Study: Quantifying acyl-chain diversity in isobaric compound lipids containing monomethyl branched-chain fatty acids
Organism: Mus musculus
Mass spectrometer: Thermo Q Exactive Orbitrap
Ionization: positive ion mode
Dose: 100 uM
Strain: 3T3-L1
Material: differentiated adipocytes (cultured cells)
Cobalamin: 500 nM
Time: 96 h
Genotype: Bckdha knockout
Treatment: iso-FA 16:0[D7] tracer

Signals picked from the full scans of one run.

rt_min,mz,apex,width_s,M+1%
2.66,603.418,1.7e6,3,-
2.66,814.564,1.6e6,5,89
2.66,560.399,1.5e6,7,-
2.66,458.332,1.5e6,6,-
2.66,639.194,1.5e6,3,-
2.66,662.468,1.5e6,6,-
2.66,710.492,1.4e6,7,-
2.66,604.426,1.4e6,5,-
2.66,764.029,1.4e6,4,103
2.66,624.684,1.4e6,5,-
2.66,646.698,1.4e6,3,-
2.66,785.542,1.4e6,4,-
2.66,502.358,1.3e6,6,-
2.66,706.493,1.3e6,5,-
2.66,620.933,1.3e6,4,-
2.66,657.456,1.3e6,5,-
2.66,638.944,1.3e6,3,-
2.66,650.201,1.3e6,4,-
2.66,961.161,1.3e6,7,-
2.66,537.378,1.3e6,4,-
2.66,400.290,1.3e6,8,-
2.66,654.451,1.3e6,4,-
2.66,661.208,1.2e6,3,-
2.66,735.009,1.2e6,3,-
2.66,581.405,1.2e6,4,-
2.66,609.924,1.2e6,4,-
2.66,631.939,1.1e6,3,-
2.66,613.677,1.1e6,3,-
2.66,671.966,1.1e6,3,89
2.66,808.560,1.1e6,5,-
2.66,578.408,1.1e6,9,124
2.66,888.115,1.1e6,7,-
2.66,756.520,1.1e6,3,-
2.66,701.485,1.1e6,3,-
2.66,837.077,1.1e6,5,93
2.66,576.904,1.0e6,5,-
2.66,546.384,1.0e6,3,-
2.66,750.520,1.0e6,3,-
2.66,339.237,9.9e5,8,-
2.66,648.452,9.7e5,6,-
2.66,859.092,9.4e5,4,-
2.66,885.274,9.3e5,4,-
2.66,593.413,9.0e5,3,-
2.66,627.770,8.9e5,3,-
2.66,632.941,8.6e5,3,-
2.66,530.372,8.3e5,3,-
2.66,486.345,8.2e5,3,-
2.68,685.145,3.8e6,7,105
2.68,719.167,3.7e6,6,160
2.68,714.497,3.4e6,7,83
2.68,699.821,3.0e6,8,123
2.68,753.190,2.7e6,6,126
2.68,777.871,2.6e6,6,88
2.68,767.865,2.6e6,6,100
2.68,668.467,2.4e6,6,63
2.68,772.536,2.3e6,6,134
2.68,787.212,2.2e6,6,124
2.68,617.101,2.1e6,8,-
2.68,595.420,2.1e6,6,49
2.68,631.778,2.1e6,10,104
2.68,909.628,1.9e6,8,49
2.68,741.514,1.9e6,5,80
2.68,566.399,1.8e6,6,-
2.68,597.751,1.8e6,4,81
2.68,801.888,1.8e6,6,142
2.68,945.655,1.7e6,8,104
2.68,816.565,1.7e6,6,110
2.68,831.240,1.7e6,6,110
2.68,635.441,1.6e6,4,-
2.68,613.428,1.6e6,7,-
2.68,583.076,1.6e6,4,97
2.68,690.982,1.5e6,5,55
2.68,591.664,1.5e6,3,-
2.68,845.916,1.5e6,6,101
2.68,866.098,1.5e6,5,94
2.68,720.003,1.5e6,6,-
2.68,515.365,1.5e6,6,-
2.68,850.919,1.5e6,3,101
2.68,628.187,1.4e6,3,-
2.68,631.691,1.4e6,5,-
2.68,989.684,1.3e6,8,79
2.68,587.911,1.3e6,4,-
2.68,657.209,1.3e6,7,-
2.68,602.671,1.3e6,3,-
2.68,569.400,1.2e6,6,-
2.68,414.305,1.2e6,12,-
2.68,553.724,1.2e6,6,103
2.68,609.677,1.2e6,4,82
2.68,1047.722,1.2e6,7,110
2.68,620.684,1.2e6,8,108
2.68,1018.703,1.2e6,7,121
2.68,865.263,1.2e6,5,218
2.68,617.935,1.2e6,7,115
2.68,616.930,1.2e6,3,-
2.68,605.923,1.2e6,4,94
2.68,516.373,1.2e6,8,-
2.68,595.167,1.2e6,5,-
2.68,591.414,1.1e6,8,85
2.68,606.174,1.1e6,6,-
2.68,627.938,1.1e6,5,109
2.68,617.181,1.1e6,5,-
2.68,563.728,1.1e6,3,-
2.68,565.896,1.1e6,3,-
2.68,668.215,1.1e6,4,-
2.68,870.597,1.1e6,3,93
2.68,598.919,1.1e6,4,-
2.68,549.053,1.1e6,5,-
2.68,580.657,1.1e6,6,-
2.68,594.917,1.1e6,3,-
2.68,1040.718,1.0e6,8,103
2.68,875.267,1.0e6,4,105
2.68,584.409,9.8e5,4,-
2.68,910.127,9.7e5,6,97
2.68,1012.192,9.5e5,3,-
2.68,645.950,8.8e5,3,-
2.68,547.387,7.1e5,7,-
2.69,709.162,3.7e6,6,117
2.69,723.838,3.7e6,6,91
2.69,655.792,3.7e6,6,106
2.69,850.589,3.6e6,6,66
2.69,636.445,3.5e6,5,97
2.69,651.124,3.3e6,9,97
2.69,757.860,3.1e6,5,117
2.69,621.770,2.9e6,5,124
2.69,743.184,2.9e6,5,125
2.69,733.844,2.9e6,6,112
2.69,697.488,2.8e6,6,58
2.69,587.747,2.8e6,4,73
2.69,923.638,2.6e6,6,81
2.69,894.621,2.6e6,9,71
2.69,573.071,2.2e6,4,-
2.69,872.604,2.2e6,5,93
2.69,770.535,2.0e6,6,90
2.69,544.387,2.0e6,7,-
2.69,974.672,1.9e6,5,125
2.69,749.024,1.9e6,6,-
2.69,822.071,1.8e6,6,92
2.69,996.688,1.8e6,8,84
2.69,843.588,1.8e6,10,84
2.69,1025.706,1.7e6,4,83
2.69,821.234,1.7e6,5,-
2.69,617.766,1.6e6,3,-
2.69,811.230,1.6e6,6,81
2.69,598.671,1.6e6,3,-
2.69,916.636,1.5e6,9,97
2.69,835.911,1.5e6,5,123
2.69,584.161,1.4e6,3,-
2.69,793.050,1.3e6,4,83
2.69,568.400,1.2e6,6,121
2.69,855.591,1.2e6,3,126
2.69,840.582,1.1e6,3,147
2.69,830.577,1.1e6,4,-
2.69,825.905,1.1e6,3,167
2.69,860.263,9.6e5,5,159
2.69,493.352,9.4e5,6,-
2.69,573.741,9.3e5,3,-
2.69,1069.735,9.2e5,7,110
2.69,649.455,8.1e5,9,-
2.69,295.211,8.1e5,5,-
2.71,626.441,3.6e6,5,105
2.71,806.563,3.4e6,7,78
2.71,728.509,3.3e6,6,99
2.71,607.094,3.0e6,5,99
2.71,592.419,2.8e6,6,104
2.71,762.866,2.5e6,4,94
2.71,726.509,2.5e6,6,76
2.71,901.624,2.3e6,5,93
2.71,952.659,2.2e6,6,99
2.71,799.556,2.2e6,6,85
2.71,624.441,2.2e6,6,-
2.71,778.045,2.1e6,6,101
2.71,981.679,2.1e6,5,101
2.71,777.207,2.1e6,5,-
2.71,791.882,1.6e6,5,164
2.71,1003.692,1.6e6,5,110
2.71,675.977,1.6e6,5,99
2.71,796.555,1.3e6,3,143
2.71,646.956,1.3e6,5,-
2.71,1032.714,1.2e6,5,116
2.71,1054.727,1.2e6,5,111
2.71,539.383,1.2e6,5,-
2.71,572.903,9.5e5,6,-
2.71,522.373,8.7e5,5,-
2.72,879.611,3.5e6,6,69
2.72,665.136,3.3e6,6,123
2.72,828.577,3.2e6,5,90
2.72,908.632,3.2e6,6,75
2.72,755.530,3.1e6,6,82
2.72,713.834,3.0e6,5,115
2.72,611.766,2.9e6,6,108
2.72,857.598,2.8e6,6,90
2.72,577.743,2.8e6,5,75
2.72,748.191,2.6e6,5,174
2.72,558.397,2.4e6,6,76
2.72,653.461,2.2e6,8,70
2.72,930.645,2.2e6,5,102
2.72,959.666,2.2e6,5,87
2.72,413.265,2.0e6,15,-
2.72,1010.700,1.6e6,5,89
2.72,580.413,1.5e6,9,47
2.72,551.394,1.4e6,5,-
2.72,524.373,1.2e6,3,-
2.72,1039.721,1.2e6,5,97
2.72,816.237,1.1e6,5,-
2.72,801.561,1.1e6,5,-
2.72,1062.236,1.1e6,4,81
2.72,781.879,1.1e6,5,133
2.72,1084.747,1.0e6,7,-
2.72,413.211,1.0e6,9,-
2.72,1076.740,9.7e5,6,120
2.72,509.698,8.1e5,6,-
2.72,1091.257,7.5e5,3,-
2.74,835.585,3.4e6,6,75
2.74,631.113,3.2e6,6,158
2.74,616.439,3.1e6,9,86
2.74,784.551,3.1e6,6,87
2.74,650.460,3.1e6,6,92
2.74,699.158,2.9e6,5,119
2.74,597.090,2.9e6,6,102
2.74,807.066,2.8e6,5,-
2.74,864.605,2.8e6,6,85
2.74,684.483,2.6e6,6,99
2.74,733.181,2.6e6,5,-
2.74,682.483,2.5e6,7,78
2.74,886.619,2.4e6,6,107
2.74,582.415,2.3e6,6,98
2.74,937.653,2.3e6,5,83
2.74,718.840,2.2e6,7,-
2.74,704.998,2.1e6,6,-
2.74,563.068,2.0e6,6,81
2.74,966.674,1.6e6,5,111
2.74,529.045,1.5e6,5,133
2.74,988.687,1.4e6,5,124
2.74,767.203,1.3e6,5,131
2.74,631.951,1.0e6,8,91
2.74,472.347,1.0e6,12,-
2.74,309.226,8.0e5,14,-
2.74,370.279,7.0e5,11,-
2.74,1069.244,6.1e5,5,-
2.75,813.572,3.1e6,6,89
2.75,711.504,2.9e6,7,72
2.75,669.807,2.3e6,6,107
2.75,734.019,2.2e6,5,-
2.75,548.393,1.7e6,5,74
2.75,737.853,1.1e6,6,116
2.75,752.528,1.1e6,5,141
2.75,995.694,1.0e6,4,94
2.75,786.885,1.0e6,5,-
2.75,1017.708,9.1e5,5,110
2.75,757.535,9.1e5,6,-
2.76,718.510,3.5e6,9,64
2.76,791.559,3.1e6,8,75
2.76,842.593,2.7e6,6,93
2.76,635.785,2.3e6,6,110
2.76,601.762,2.1e6,7,110
2.76,893.627,2.0e6,6,91
2.76,915.640,2.0e6,6,85
2.76,655.132,1.9e6,8,99
2.76,703.830,1.6e6,6,108
2.76,587.087,1.6e6,8,-
2.76,567.740,1.6e6,7,93
2.76,944.661,1.4e6,5,90
2.76,660.972,1.3e6,8,-
2.76,723.177,1.2e6,6,118
2.76,973.682,1.1e6,5,-
2.76,1047.231,7.6e5,4,-
2.76,1024.717,6.6e5,6,-
2.76,806.233,6.1e5,4,-
2.78,740.525,3.0e6,8,72
2.78,587.423,2.9e6,8,-
2.78,820.579,2.4e6,8,88
2.78,621.110,1.8e6,7,91
2.78,638.457,1.8e6,9,-
2.78,871.614,1.7e6,8,99
2.78,367.268,1.6e6,16,-
2.78,689.155,1.4e6,8,-
2.78,609.436,1.4e6,9,72
2.78,922.648,1.4e6,6,113
2.78,553.064,1.3e6,8,100
2.78,406.352,9.9e5,9,-
2.78,708.502,8.1e5,8,151
2.78,771.875,7.8e5,4,-
2.78,519.042,6.8e5,6,-
2.78,207.099,6.7e5,13,-
2.78,1003.205,5.9e5,6,-
2.78,558.905,5.4e5,7,-
2.78,239.148,4.6e5,9,-
2.78,357.224,4.6e5,14,-
2.78,586.415,3.9e5,10,-
2.79,329.192,2.2e6,16,-
2.79,674.814,1.4e6,8,-
2.79,533.717,1.3e6,6,76
2.79,616.947,1.1e6,10,-
2.79,587.756,1.0e6,5,-
2.79,405.245,6.8e5,14,-
2.79,389.250,6.2e5,9,-
2.79,727.850,5.2e5,7,102
2.81,769.546,2.6e6,8,79
2.81,425.310,2.5e6,14,17
2.81,689.993,1.7e6,8,72
2.81,387.234,1.6e6,17,-
2.81,640.457,1.6e6,7,98
2.81,572.415,1.5e6,11,80
2.81,606.435,1.3e6,8,115
2.81,419.260,1.2e6,15,-
2.81,659.804,1.0e6,9,102
2.81,447.292,9.6e5,13,-
2.81,951.669,7.8e5,7,103
2.81,228.268,7.1e5,12,-
2.81,757.200,5.7e5,6,-
2.81,301.075,4.5e5,9,-
2.81,241.140,3.8e5,10,-
2.82,747.533,3.0e6,8,69
2.82,696.499,2.7e6,8,65
2.82,667.478,2.2e6,9,64
2.82,849.601,2.2e6,8,69
2.82,362.326,2.0e6,16,-
2.82,878.622,1.5e6,6,81
2.82,483.352,1.4e6,15,24
2.82,900.635,1.3e6,8,92
2.82,293.108,1.3e6,16,-
2.82,625.782,1.2e6,7,96
2.82,638.960,1.2e6,8,-
2.82,391.229,1.0e6,15,-
2.82,538.390,1.0e6,7,64
2.82,587.926,9.2e5,6,76
2.82,253.140,8.5e5,16,-
2.82,693.827,7.3e5,6,96
2.82,297.166,7.1e5,16,-
2.82,679.151,6.1e5,7,-
2.82,340.269,5.4e5,12,-
2.82,433.276,5.0e5,13,-
2.82,504.367,4.7e5,3,-
2.82,713.174,4.6e5,6,120
2.82,267.180,4.4e5,10,-
2.82,470.332,3.8e5,13,-
2.82,664.477,3.6e5,9,-
2.84,645.465,2.4e6,8,53
2.84,776.553,2.2e6,7,70
2.84,798.567,1.9e6,9,101
2.84,674.482,1.9e6,9,79
2.84,384.295,1.6e6,16,-
2.84,827.588,1.6e6,8,94
2.84,594.431,1.3e6,9,57
2.84,543.397,1.2e6,10,-
2.84,557.737,9.6e5,7,89
2.84,857.111,9.6e5,8,-
2.84,432.237,9.4e5,15,29
2.84,428.321,9.2e5,15,-
2.84,486.363,9.2e5,14,-
2.84,437.345,8.0e5,24,-
2.84,544.405,7.3e5,13,-
2.84,536.390,6.9e5,8,-
2.84,645.129,6.5e5,8,-
2.84,299.182,5.4e5,12,-
2.84,352.182,5.3e5,12,-
2.84,958.677,4.8e5,7,89
2.84,323.242,4.7e5,13,-
2.84,326.253,4.3e5,10,-
2.84,401.250,3.9e5,12,-
2.84,698.499,3.5e5,8,116
2.84,279.216,3.3e5,12,-
2.85,373.219,2.9e6,16,15
2.85,725.520,2.0e6,9,90
2.85,591.759,1.0e6,7,102
2.85,343.208,9.5e5,16,-
2.85,387.179,8.8e5,13,-
2.85,565.411,8.4e5,10,64
2.85,929.656,7.8e5,8,96
2.85,505.334,6.6e5,12,-
2.85,981.192,6.2e5,5,-
2.85,907.643,6.1e5,7,114
2.85,523.714,5.1e5,8,131
2.85,1010.713,3.9e5,7,-
2.86,318.300,2.1e6,16,20
2.86,805.575,1.5e6,8,68
2.86,623.452,1.5e6,9,61
2.86,754.541,1.4e6,9,99
2.86,611.106,7.1e5,9,137
2.86,228.196,7.0e5,13,-
2.86,679.487,6.7e5,8,-
2.86,572.921,6.6e5,11,-
2.86,577.084,6.2e5,8,121
2.86,485.355,5.5e5,8,-
2.86,596.765,5.5e5,8,-
2.86,630.789,4.7e5,9,-
2.86,562.743,4.0e5,9,-
2.86,541.394,3.4e5,12,-
2.86,664.811,3.4e5,8,-
2.86,446.274,3.3e5,9,-
2.88,856.609,8.0e5,9,-
2.88,885.631,4.5e5,9,99
2.88,543.900,4.3e5,11,-
2.89,703.507,1.8e6,9,66
2.89,652.473,1.3e6,9,68
2.89,834.596,7.4e5,8,96
2.89,732.523,7.3e5,8,127
2.89,492.363,3.5e5,11,-
2.91,436.342,2.4e6,31,-
2.91,783.562,8.4e5,9,99
